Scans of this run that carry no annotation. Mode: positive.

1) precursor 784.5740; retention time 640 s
 Product m/z    rel. int.
     401.266          999
     402.269          406
     403.272          146
     405.297          275
     406.300           58

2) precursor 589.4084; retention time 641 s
 Product m/z    rel. int.
     113.059          157
     188.113          109
     209.120          999
     218.126          355
     219.017          106
     333.210          187
     357.208          352
     361.205          131
     375.221          494
     376.223          169
     398.255          139
     398.761          143
     399.221          189
     417.230          213

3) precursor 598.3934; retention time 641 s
 Product m/z    rel. int.
     113.061          567
     135.118          233
     169.016          239
     183.032          224
     187.028          242
     197.047          242
     199.029          287
     301.252          999
     302.257          301
     333.172          721
     334.181          282
     335.168          270
     435.206          395
     437.199          228

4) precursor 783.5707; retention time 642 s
 Product m/z    rel. int.
     401.266          999
     402.269          474
     403.272           85
     405.297          208
     406.300           44

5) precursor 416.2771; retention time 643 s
 Product m/z    rel. int.
     109.100           36
     136.040          139
     137.095           67
     152.035           53
     164.082          143
     165.091          999
     166.095           74
     177.091           36
     191.106           46
     204.066           38
     205.122           88
     218.082           43
     246.112           36
     400.298           49

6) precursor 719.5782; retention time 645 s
 Product m/z    rel. int.
     209.073           43
     308.290           30
     309.299           42
     341.156           42
     362.303           41
     363.287          474
     364.293          125
     365.140           51
     377.266          192
     378.269           39
     379.232           45
     379.281          999
     380.282          276
     401.268           33

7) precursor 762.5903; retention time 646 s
 Product m/z    rel. int.
     184.073           45
     377.267           77
     379.281          432
     380.285          110
     402.267           38
     405.297          999
     406.302          251
     407.303           45

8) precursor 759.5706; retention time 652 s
 Product m/z    rel. int.
     184.073           34
     377.266          733
     378.269          187
     379.280          102
     401.266           35
     405.297          999
     406.300          192

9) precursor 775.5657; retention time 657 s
 Product m/z    rel. int.
     359.255           47
     377.266           63
     379.282          298
     380.285           74
     401.266           34
     416.314           48
     419.276          999
     420.279          267
     421.282           39

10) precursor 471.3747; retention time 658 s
 Product m/z    rel. int.
      93.065           49
     105.068           52
     109.104           51
     123.121           54
     191.066           51
     194.055           76
     214.933           52
     245.212           50
     251.047           90
     283.167           66
     321.236           52
     363.166           55
     469.336           50
     471.376          999

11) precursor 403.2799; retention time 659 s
 Product m/z    rel. int.
      83.089           32
      99.046           31
     115.068           29
     123.084           50
     125.019           33
     136.036           34
     148.969           28
     152.041           30
     180.999           29
     319.202           66
     337.203          233
     355.227           28
     401.265          145
     403.283          999

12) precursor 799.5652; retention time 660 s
 Product m/z    rel. int.
     401.268           54
     403.282          610
     404.285          145
     405.294           50
     419.277          999
     420.279          251
     421.285           37

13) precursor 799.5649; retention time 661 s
 Product m/z    rel. int.
     403.281          368
     404.285           92
     419.276          999
     420.279          262

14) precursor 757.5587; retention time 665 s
 Product m/z    rel. int.
     377.266          447
     378.268          114
     403.281          999
     404.285          243

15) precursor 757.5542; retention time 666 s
 Product m/z    rel. int.
     377.266          469
     378.269          109
     403.281          999
     404.285          252
     405.289           37

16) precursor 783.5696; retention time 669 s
 Product m/z    rel. int.
     210.128           46
     400.273          120
     400.775           69
     403.281          999
     404.285          259
     405.288           33

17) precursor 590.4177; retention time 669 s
 Product m/z    rel. int.
      98.975          102
     189.122          104
     210.127          999
     219.131          210
     321.276          313
     335.228          123
     359.225          964
     360.228          160
     377.236          372
     378.236          104
     400.274          281
     400.776          151
     401.237          376
     419.248          196

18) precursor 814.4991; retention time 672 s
 Product m/z    rel. int.
     184.073          178
     332.179          374
     333.182          122
     351.197          107
     364.168          133
     374.190          448
     375.198          999
     376.199          218
     417.208          353
     434.209           83
     435.218          291
     436.221           85
     494.232           89
     610.437           92

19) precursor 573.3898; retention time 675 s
 Product m/z    rel. int.
      95.049           85
     113.061          164
     169.017           98
     173.011          148
     181.050          103
     183.032          270
     197.046          191
     199.042          109
     209.084          106
     277.251          999
     278.257          193
     295.262          371
     296.266           86
     411.205           79

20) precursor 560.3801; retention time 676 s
 Product m/z    rel. int.
      95.048           80
     113.059          205
     173.011          113
     183.032          174
     187.027           71
     197.047          173
     199.043           96
     209.083          156
     211.068           68
     277.253          999
     278.255          183
     295.263          256
     309.172           76
     411.203          102

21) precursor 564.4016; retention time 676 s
 Product m/z    rel. int.
     113.061          380
     175.005          187
     183.027          157
     185.026          186
     187.025          179
     197.046          175
     199.043          238
     219.018          201
     277.254          999
     278.255          468
     295.262          429
     296.265          195
     351.219          291
     369.229          155

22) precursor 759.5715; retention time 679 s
 Product m/z    rel. int.
     184.073           60
     377.265          999
     378.269          238
     403.281          892
     404.285          220
     405.294          101

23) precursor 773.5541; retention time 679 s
 Product m/z    rel. int.
     125.023           76
     184.074          114
     357.279          119
     374.268           66
     377.267          999
     378.269          250
     392.280          854
     393.281          216
     395.277          176
     395.310          184
     403.281          314
     417.290           72
     419.274          281
     420.281          172

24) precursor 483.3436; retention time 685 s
 Product m/z    rel. int.
     101.062           67
     123.047           74
     228.233          747
     255.227          102
     256.260           67
     283.264          526
     284.266          132
     319.268           77
     335.259           91
     465.330          377
     466.329          119
     481.315           84
     481.353          192
     483.344          999

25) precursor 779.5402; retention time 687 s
 Product m/z    rel. int.
     399.251          980
     400.254          333
     401.256           63
     403.281          999
     404.285          246

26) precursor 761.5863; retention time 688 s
 Product m/z    rel. int.
     184.073           79
     381.297          300
     382.300           78
     399.250          143
     400.255          134
     401.255           33
     403.281          999
     404.285          243
     405.288           38

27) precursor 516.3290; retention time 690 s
 Product m/z    rel. int.
      95.086           35
     132.042           97
     134.059          383
     144.054           54
     160.039          950
     161.041          103
     178.050          999
     179.052          109
     196.060          252
     197.082           53
     238.070          653
     239.073           56

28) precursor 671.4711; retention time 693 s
 Product m/z    rel. int.
      95.085          759
     109.103          754
     171.027          510
     174.984          781
     176.972          554
     177.020          466
     195.067          756
     209.084          778
     223.100          639
     263.274          556
     281.288          792
     341.306          519
     629.463          522
     671.478          999

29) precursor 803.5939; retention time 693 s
 Product m/z    rel. int.
     125.020           64
     381.296          107
     385.270          222
     386.273           77
     403.284           62
     445.292          999
     446.296          294
     447.297           52

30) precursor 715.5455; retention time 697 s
 Product m/z    rel. int.
     335.255          999
     336.258          185
     403.281          745
     404.285          196

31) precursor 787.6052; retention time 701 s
 Product m/z    rel. int.
     125.020           34
     184.073          999
     185.080           33
     403.189           32
     403.282          919
     404.283          354
     405.280           38
     407.313          219
     408.314           49
     485.357           34

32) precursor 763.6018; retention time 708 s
 Product m/z    rel. int.
     184.074           54
     379.281          999
     380.285          261
     407.313          539
     408.316          123

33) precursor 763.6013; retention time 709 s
 Product m/z    rel. int.
     379.281          999
     380.284          237
     407.312          480
     408.316          136

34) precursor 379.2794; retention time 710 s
 Product m/z    rel. int.
     131.000           47
     140.985           71
     153.018           50
     157.014           51
     170.997           64
     174.992          100
     181.053           62
     185.011          109
     189.008          112
     199.000           54
     199.025           71
     203.020           53
     297.280           66
     379.279          999

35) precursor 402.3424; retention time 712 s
 Product m/z    rel. int.
     109.064           51
     137.059          999
     138.063           94
     151.075           37
     163.075          117
     177.090          334
     178.094           44
     191.106          130

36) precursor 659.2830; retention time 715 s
 Product m/z    rel. int.
     185.010           54
     255.066           34
     334.164           37
     335.161           34
     336.178           73
     337.181           66
     339.185           84
     353.191           27
     354.193           59
     355.194          126
     356.197           38
     377.245           28
     657.451           67
     659.287          999

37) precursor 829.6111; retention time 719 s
 Product m/z    rel. int.
     387.287           38
     403.277           42
     405.298          339
     406.299           72
     447.308          999
     448.311          324
     449.317           33

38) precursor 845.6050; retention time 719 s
 Product m/z    rel. int.
     387.288           41
     405.294           50
     418.292           34
     418.335           34
     421.293          337
     422.295           82
     447.308          999
     448.311          250
     449.318           54

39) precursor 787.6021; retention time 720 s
 Product m/z    rel. int.
     184.073          275
     403.280           55
     405.297          999
     406.301          268
     407.313           62
     447.307           30

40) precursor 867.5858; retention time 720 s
 Product m/z    rel. int.
     383.257           33
     443.277          431
     444.280          146
     445.278           33
     447.308          999
     448.308           93
     485.359          546
     486.365          155
     487.362           35

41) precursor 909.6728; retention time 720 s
 Product m/z    rel. int.
     447.309          167
     448.313           47
     485.360          999
     486.362          279
     487.365           66

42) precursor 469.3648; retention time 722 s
 Product m/z    rel. int.
     154.054           61
     171.081           58
     181.085           89
     187.035          163
     223.095           60
     225.072           55
     265.106           59
     299.150           60
     322.276           66
     469.361          999

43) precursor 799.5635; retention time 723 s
 Product m/z    rel. int.
     375.249          147
     376.248           33
     447.307          999
     448.311          238
     449.314           42

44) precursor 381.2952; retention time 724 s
 Product m/z    rel. int.
     130.999          353
     157.015          232
     170.995          359
     172.991          230
     174.988          628
     176.986          229
     184.989          300
     185.009          711
     189.005          999
     191.001          375
     199.003          239
     199.027          470
     203.020          410
     213.043          231

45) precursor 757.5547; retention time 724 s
 Product m/z    rel. int.
     184.073          273
     375.250          999
     376.254          221
     377.259           47
     377.305           38
     403.280           44
     405.296          836
     406.301          232
     407.305           52

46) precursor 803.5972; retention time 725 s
 Product m/z    rel. int.
     244.129           65
     361.269           46
     405.297          999
     406.301          291
     407.303           38
     419.278          139
     420.284           37
     421.291          588
     422.296          149
     447.310           49

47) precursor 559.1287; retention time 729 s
 Product m/z    rel. int.
     224.069           33
     225.047           60
     226.041           42
     227.038           51
     269.000           29
     285.009           29
     286.008           42
     287.008           36
     299.064           35
     301.058           42
     302.066           31
     357.071           55
     358.066           26
     559.131          999

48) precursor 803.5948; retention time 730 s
 Product m/z    rel. int.
     125.022           51
     244.130           33
     361.272          133
     362.272           47
     405.296          775
     406.299          201
     421.292          999
     422.295          241
     423.299           49

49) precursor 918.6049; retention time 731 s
 Product m/z    rel. int.
     227.142           43
     319.242           54
     337.251          237
     338.256           89
     357.276           35
     490.294          999
     491.298          313
     492.300           55
     508.304          114
     526.318           63
     864.580           41
     900.595           32

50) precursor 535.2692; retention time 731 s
 Product m/z    rel. int.
     207.033           64
     223.065          246
     225.043          310
     226.049           41
     266.999          137
     281.051           78
     285.009          429
     286.010          100
     299.060          277
     300.061           55
     355.070          308
     356.070           80
     476.257           42
     535.269          999

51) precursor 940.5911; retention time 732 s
 Product m/z    rel. int.
     202.137           41
     496.197           48
     548.307           87
     557.375           39
     940.587          999

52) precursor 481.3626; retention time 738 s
 Product m/z    rel. int.
      97.027           30
     104.108           27
     181.040           30
     181.086           39
     195.097           32
     223.085           27
     230.089           28
     249.121           40
     251.129           42
     339.220           28
     361.271           27
     423.293           27
     479.345           70
     481.364          999

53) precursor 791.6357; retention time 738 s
 Product m/z    rel. int.
     184.076           74
     250.175           81
     266.171           35
     278.248           35
     313.272           49
     405.296          240
     406.300           75
     407.312          999
     408.315          237
     409.322           35

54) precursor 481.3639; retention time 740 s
 Product m/z    rel. int.
      79.055           43
     123.040           71
     137.054           43
     145.101           41
     165.097           65
     203.078           41
     247.147           47
     319.261           92
     320.260           57
     325.154           66
     481.363          999

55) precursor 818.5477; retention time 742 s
 Product m/z    rel. int.
     184.072          177
     262.252          208
     280.267          211
     299.257          999
     300.260          188
     360.231          112
     361.234           73
     404.317           99
     422.325          251
     423.337           82
     434.264           65
     640.474          117
     658.474          300
     659.486           76

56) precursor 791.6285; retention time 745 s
 Product m/z    rel. int.
     184.073           89
     185.073           57
     262.253           60
     280.261           61
     313.275          201
     314.273           31
     360.231           33
     407.312          999
     408.315          304
     409.321           31
     672.494           56
     673.490           30
     789.527           33
     789.588           39

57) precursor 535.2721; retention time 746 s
 Product m/z    rel. int.
     121.098           31
     215.174           25
     233.119           33
     282.280           24
     289.288           24
     434.203           25
     435.245           52
     447.217           64
     448.212           35
     461.237           27
     506.223           28
     507.277          131
     508.266           34
     535.270          999

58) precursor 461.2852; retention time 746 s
 Product m/z    rel. int.
     137.094           43
     149.095           47
     164.083          147
     165.091          999
     166.093          109
     177.090           39
     203.105           39
     205.122          102
     401.265           59
     414.348           52
     461.287          105

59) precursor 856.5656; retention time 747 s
 Product m/z    rel. int.
     262.252          188
     280.264          190
     337.275          999
     338.274          213
     339.272           65
     360.228          336
     404.320           73
     422.327          260
     435.277           67
     467.349           67
     678.495          140
     696.499          334
     697.500          188
     856.572           81

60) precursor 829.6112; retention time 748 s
 Product m/z    rel. int.
     385.276           48
     406.322           71
     407.314          127
     445.291          999
     446.293          336
     447.296           60

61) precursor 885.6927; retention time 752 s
 Product m/z    rel. int.
     454.340          999
     455.346          385
     456.348           77
     885.693          115

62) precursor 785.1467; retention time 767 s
 Product m/z    rel. int.
     149.095           50
     184.072          999
     185.078           43
     464.280           62
     524.509           73
     785.147          197

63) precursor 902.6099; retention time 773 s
 Product m/z    rel. int.
     149.135           38
     215.178           83
     236.091           43
     321.256           51
     339.269          247
     340.272           45
     357.281          152
     384.221           37
     492.311          999
     493.314          388
     494.318           89
     510.315           59
     848.583           47
     867.602           45

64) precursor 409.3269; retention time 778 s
 Product m/z    rel. int.
     105.074           69
     123.036           95
     123.118           60
     135.079           37
     159.116          121
     281.121           38
     296.132           37
     347.197           38
     359.242           56
     409.328          999

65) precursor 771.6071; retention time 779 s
 Product m/z    rel. int.
     184.074           40
     357.279          140
     358.282          115
     385.271          999
     386.274          202
     409.331          241
     410.329           77

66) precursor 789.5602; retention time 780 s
 Product m/z    rel. int.
     184.074          421
     185.076           47
     295.151           68
     381.185           56
     397.268           51
     398.282           30
     403.282           63
     404.283           26
     409.322           52
     415.280           90
     771.572           28
     772.546           27
     787.541           45
     789.562          999

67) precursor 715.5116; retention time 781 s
 Product m/z    rel. int.
     271.098           63
     340.173          148
     341.179           78
     357.281          134
     368.325           68
     415.251           55
     433.250           83
     435.230           92
     435.271          776
     436.273          161
     437.281           86
     613.481           68
     713.498          163
     715.512          999

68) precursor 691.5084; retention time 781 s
 Product m/z    rel. int.
     123.046           65
     238.120           73
     279.228           78
     294.254           79
     341.236          152
     353.233          197
     357.280          121
     375.250           70
     409.255          560
     576.504           89
     688.479          114
     689.419           99
     689.487          257
     691.509          999

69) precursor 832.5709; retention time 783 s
 Product m/z    rel. int.
     262.252          236
     280.263          227
     313.274          999
     314.277          295
     360.231          149
     404.319          139
     422.329          214
     423.329           67
     434.274           78
     654.483          150
     655.495           71
     672.499          340
     673.501          124
     832.562           69

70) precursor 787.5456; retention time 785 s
 Product m/z    rel. int.
     184.074          999
     395.251           91
     396.263           39
     787.548          574

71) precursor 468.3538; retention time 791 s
 Product m/z    rel. int.
      83.087           43
      93.074           32
     160.041           67
     160.074          108
     161.030           32
     186.023           36
     186.065          283
     221.069           35
     305.283          183
     468.358          999

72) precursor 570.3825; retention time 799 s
 Product m/z    rel. int.
     182.049          999
     183.050           99
     194.050          284
     195.053           62
     196.064          356
     250.113          419
     251.119           83
     284.055           70
     302.066          109
     502.322          239
     503.323           68
     514.319          276
     515.325          115
     570.382          260

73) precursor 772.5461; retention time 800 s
 Product m/z    rel. int.
     142.085           32
     184.073          112
     313.272          272
     314.277           46
     362.305          999
     363.306          206
     364.312           53
     380.321           38
     460.282           34
     772.549           43

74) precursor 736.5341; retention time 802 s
 Product m/z    rel. int.
     121.098           59
     184.071           50
     209.079           42
     381.177           59
     415.295           52
     592.433          200
     593.434          120
     610.453          170
     611.445          171
     717.514          212
     718.529           62
     733.535           46
     734.535           55
     736.535          999

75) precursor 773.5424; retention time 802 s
 Product m/z    rel. int.
     142.086           68
     165.093           41
     184.074          136
     313.272          366
     314.274           81
     362.305          999
     363.307          270
     364.313           73
     380.320           30
     460.278           38
     773.546           33

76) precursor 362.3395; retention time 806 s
 Product m/z    rel. int.
      85.054           55
     107.049           73
     109.102          106
     112.072           73
     135.117           79
     149.133           56
     151.109           75
     154.121           84
     159.120           73
     166.126           76
     250.223           79
     253.230           58
     280.265           59
     362.338          999

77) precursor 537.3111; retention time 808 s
 Product m/z    rel. int.
     256.264          529
     262.245          103
     263.258           43
     274.272           54
     282.277           67
     283.265          424
     284.295          669
     299.309           46
     300.061           41
     302.306           86
     311.295          350
     312.294           46
     535.286           41
     537.310          999

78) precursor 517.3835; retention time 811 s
 Product m/z    rel. int.
     150.101           50
     155.105           51
     265.182           52
     291.075          178
     347.139          180
     348.140           55
     356.335          278
     357.327           50
     370.356           84
     371.355           46
     403.205          192
     459.276           57
     515.323           51
     517.385          999

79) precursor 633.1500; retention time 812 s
 Product m/z    rel. int.
     223.063           57
     225.044           38
     285.010           52
     286.009           70
     287.008           76
     299.060           43
     301.062           51
     302.061           35
     355.066           48
     356.072           56
     357.067           69
     358.064           36
     361.024           37
     633.149          999

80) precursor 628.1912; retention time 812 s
 Product m/z    rel. int.
     223.063          559
     224.064          172
     225.042          333
     266.999          136
     281.053          173
     285.009          399
     299.062          595
     300.063          137
     355.070          999
     356.070          395
     357.069          181
     359.027          348
     371.100          165
     429.088          115

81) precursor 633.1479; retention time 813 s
 Product m/z    rel. int.
     223.063           60
     225.044           45
     225.059           43
     226.042           33
     285.009           35
     286.009           44
     287.007           62
     299.061           57
     300.060           43
     301.059           60
     355.068           51
     356.073           58
     357.068          103
     633.150          999

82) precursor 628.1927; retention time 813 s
 Product m/z    rel. int.
     223.064          543
     224.064          110
     225.043          387
     266.998          138
     281.050          149
     285.009          472
     286.011          134
     299.062          600
     300.063          109
     355.069          999
     356.071          342
     357.067          170
     359.028          278
     371.100          155

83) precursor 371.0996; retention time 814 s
 Product m/z    rel. int.
     167.055          150
     250.967           93
     266.999          456
     267.996          185
     268.980          236
     269.978           74
     270.977           72
     281.049          161
     283.029          186
     285.009          999
     286.008          247
     287.008           79
     299.062          410
     300.061          163

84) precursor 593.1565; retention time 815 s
 Product m/z    rel. int.
     142.939          332
     167.057          262
     221.084          230
     239.096          439
     240.093          155
     267.004          203
     281.050          192
     285.011          999
     286.012          266
     299.060          478
     355.072          648
     356.069          326
     418.999          193
     591.467          149

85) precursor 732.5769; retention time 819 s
 Product m/z    rel. int.
     175.145          133
     184.072          358
     189.161           78
     201.167           80
     203.183           81
     215.180           94
     243.166           72
     243.211           72
     306.201           80
     321.266          106
     339.268          284
     340.269           87
     414.301          999
     415.302          307

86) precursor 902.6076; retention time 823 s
 Product m/z    rel. int.
     125.096           39
     164.919           31
     321.260           77
     339.268          138
     344.186           45
     357.282          133
     492.195           34
     492.309          999
     493.315          258
     494.318           58
     848.582           45
     849.607           37
     866.603           35
     867.601           37

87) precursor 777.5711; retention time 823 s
 Product m/z    rel. int.
     142.942           45
     153.057           40
     175.146           55
     183.064           46
     184.073           97
     237.104           57
     342.273           75
     343.280           55
     355.067           39
     414.269           53
     774.555           54
     775.585           49
     777.573          999

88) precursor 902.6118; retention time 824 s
 Product m/z    rel. int.
     215.179           31
     339.269          155
     340.271           36
     357.277           95
     492.310          999
     493.314          353
     494.319           54
     510.325           51
     848.579           40
     866.594           35
     884.597           31

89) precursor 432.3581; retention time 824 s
 Product m/z    rel. int.
     135.082           54
     150.067           33
     151.076          317
     152.082          106
     163.109           56
     164.082          321
     165.088           55
     176.081           44
     177.092           53
     189.090          178
     191.106          999
     192.108          165
     203.105           34
     205.121           57

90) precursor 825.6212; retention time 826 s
 Product m/z    rel. int.
     184.073           34
     253.192           39
     287.203           45
     357.239           30
     357.277          120
     358.287           51
     379.300           72
     397.309          999
     398.312          193
     399.311           46
     753.570           31

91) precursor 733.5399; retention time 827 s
 Product m/z    rel. int.
     123.082           41
     145.103           51
     147.118           45
     159.087           39
     184.071           88
     185.075           53
     186.074           43
     209.112           44
     230.160           46
     264.266           61
     309.247           48
     341.147           47
     731.504           56
     733.543          999

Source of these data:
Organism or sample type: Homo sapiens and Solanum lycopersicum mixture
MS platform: maXis
Study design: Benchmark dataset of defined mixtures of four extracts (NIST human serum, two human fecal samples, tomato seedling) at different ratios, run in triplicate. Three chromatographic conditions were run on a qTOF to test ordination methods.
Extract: 70/30 methanol/water, SPE Oasis HLB
Material: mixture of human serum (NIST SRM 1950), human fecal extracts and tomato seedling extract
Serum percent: 0
Project: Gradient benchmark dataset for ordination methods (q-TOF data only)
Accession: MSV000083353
